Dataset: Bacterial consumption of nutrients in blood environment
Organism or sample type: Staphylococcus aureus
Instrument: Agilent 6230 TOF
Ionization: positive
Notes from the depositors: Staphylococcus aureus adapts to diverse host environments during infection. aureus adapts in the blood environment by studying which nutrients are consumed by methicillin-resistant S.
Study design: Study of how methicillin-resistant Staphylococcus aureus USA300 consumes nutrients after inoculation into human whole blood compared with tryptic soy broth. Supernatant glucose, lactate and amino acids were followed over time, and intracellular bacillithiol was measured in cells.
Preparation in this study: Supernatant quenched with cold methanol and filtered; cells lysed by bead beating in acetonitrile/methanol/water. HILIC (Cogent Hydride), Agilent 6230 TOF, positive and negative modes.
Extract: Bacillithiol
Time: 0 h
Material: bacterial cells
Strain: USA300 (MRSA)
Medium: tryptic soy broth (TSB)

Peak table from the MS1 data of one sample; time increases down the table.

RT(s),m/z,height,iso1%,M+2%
136,209.167,7.4e3,-,-
136,432.282,7.2e3,-,-
137,397.218,2.8e4,31,-
137,419.196,1.6e4,-,-
137,695.486,1.3e4,-,-
137,332.103,1.2e4,-,-
137,381.204,8.2e3,-,-
137,721.495,7.7e3,-,-
137,355.227,7.4e3,-,-
138,538.369,3.6e4,-,-
138,310.120,1.6e4,-,-
138,273.056,1.4e4,-,-
138,144.119,9.8e3,-,-
138,185.102,8.8e3,-,-
139,539.363,1.5e4,-,-
139,597.300,1.1e4,-,-
139,387.150,9.8e3,-,-
139,241.115,9.8e3,-,-
140,319.178,1.7e4,-,-
140,372.260,1.5e4,-,-
140,400.306,1.4e4,-,-
140,408.332,1.2e4,-,-
140,519.353,9.3e3,-,-
140,236.120,8.9e3,-,-
140,361.230,8.2e3,-,-
140,229.143,7.8e3,-,-
140,301.205,7.7e3,-,-
141,394.241,3.3e4,-,-
141,239.154,2.4e4,-,-
141,241.111,9.4e3,-,-
141,395.236,9.1e3,-,-
141,283.176,8.3e3,-,-
141,739.455,7.9e3,-,-
141,333.304,7.2e3,-,-
142,413.305,1.3e4,-,-
142,273.171,1.2e4,-,-
142,479.297,9.3e3,-,-
142,277.117,8.3e3,-,-
142,165.113,8.3e3,-,-
142,157.133,8.1e3,-,-
